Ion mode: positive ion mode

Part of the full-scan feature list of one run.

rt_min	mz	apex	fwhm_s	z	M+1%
1.76	145.935	1.4e1	4	-	-
1.77	170.079	1.9e1	5	-	-
1.77	143.962	1.4e1	6	-	-
1.77	292.121	1.2e1	7	-	-
1.78	360.115	1.4e1	7	-	-
1.78	121.070	3.0e1	4	-	-
1.79	538.091	4.1e1	3	-	-
1.79	697.043	2.9e1	4	-	-
1.80	158.963	4.7e1	10	-	-
1.81	385.068	3.1e1	4	-	-
1.81	128.958	2.7e1	7	-	-
1.81	129.022	1.6e1	3	-	-
1.82	816.213	2.0e1	4	-	-
1.84	229.149	6.1e1	9	-	-
1.84	145.931	1.2e1	5	-	-
1.85	217.945	3.4e1	4	-	-
1.87	241.150	5.0e1	7	-	-
1.87	275.553	2.1e1	4	-	-
1.88	119.052	6.0e1	4	-	-
1.88	130.054	5.3e1	5	-	-
1.88	615.109	4.8e1	4	-	-
1.88	524.160	3.8e1	5	-	-
1.88	290.973	3.7e1	4	-	-
1.88	219.135	3.0e1	6	-	-
1.89	152.059	4.9e1	4	-	-
1.89	328.138	1.6e1	5	-	-
1.90	113.968	4.2e1	13	-	-
1.90	130.969	3.0e1	13	-	-
1.90	358.967	1.5e1	3	-	-
1.90	142.052	1.2e1	4	-	-
1.91	322.073	2.6e1	4	-	-
1.91	148.063	1.3e1	3	-	-
1.92	169.011	4.9e1	6	-	-
1.92	171.116	1.0e1	4	-	-
1.92	116.073	1.0e1	4	-	-
1.96	133.110	5.1e1	3	-	-
1.96	121.072	2.8e1	4	-	-
1.98	174.117	1.3e1	4	-	-
2.00	311.106	2.3e1	3	-	-
2.00	130.974	3.4e1	5	-	-
2.01	261.051	2.3e1	3	-	-
2.02	288.196	2.5e1	4	-	-
2.02	158.001	1.9e1	6	-	-
2.03	116.077	3.5e1	4	-	-
2.03	364.043	1.4e1	3	-	-
2.06	137.049	2.3e1	3	-	-
2.07	186.075	2.2e1	4	-	-
2.07	114.980	1.2e1	5	-	-
2.08	239.096	3.6e1	4	-	-
2.08	128.955	3.6e1	12	-	-
2.08	130.012	1.6e1	7	-	-
2.11	261.139	4.7e1	3	-	-
2.11	246.142	2.8e1	3	-	-
2.11	186.956	2.4e1	6	-	-
2.14	550.087	2.1e1	3	-	-
2.16	203.138	3.1e1	2	-	-
2.16	158.002	2.7e1	7	-	-
2.16	111.021	1.1e1	5	-	-
2.17	478.086	5.0e1	3	-	-
2.17	366.113	2.1e1	2	-	-
2.17	130.010	1.4e1	7	-	-
2.19	141.960	4.9e1	4	-	-
2.19	145.933	1.0e1	3	-	-
2.20	569.115	3.5e1	5	-	-
2.21	221.088	2.2e1	4	-	-
2.21	102.021	1.4e1	10	-	-
2.22	133.069	1.0e1	3	-	-
2.22	150.056	6.0e1	3	-	-
2.25	306.030	2.5e1	4	-	-
2.27	113.969	5.1e1	17	-	-
2.27	166.085	1.2e1	9	-	-
2.27	204.146	1.2e1	3	-	-
2.28	186.959	2.0e1	7	-	-
2.28	111.023	1.6e1	6	-	-
2.28	130.014	1.3e1	5	-	-
2.29	140.051	2.3e1	5	-	-
2.29	239.093	2.2e1	4	-	-
2.30	539.101	3.4e1	3	-	-
2.33	388.201	2.9e1	4	-	-
2.33	356.003	2.0e1	3	-	-
2.34	130.970	5.0e1	19	-	-
2.34	286.133	2.9e1	4	-	-
2.38	113.970	4.2e1	3	-	-
2.38	128.955	3.7e1	23	-	-
2.38	111.984	1.6e1	5	-	-
2.41	130.972	4.2e1	14	-	-
2.41	171.027	1.6e1	3	-	-
2.42	305.113	5.1e1	4	-	-
2.42	179.050	2.7e1	8	-	-
2.42	535.082	2.7e1	4	-	-
2.42	121.088	1.4e1	4	-	-
2.43	328.185	2.6e1	3	-	-
2.43	111.026	1.4e1	4	-	-
2.44	169.049	6.6e1	2	-	-
2.44	141.962	5.0e1	17	-	-
2.44	187.057	3.8e1	4	-	-
2.44	215.138	2.7e1	5	-	-
2.44	375.178	1.7e1	6	-	-
2.44	130.011	1.3e1	7	-	-
2.44	166.088	1.2e1	7	-	-
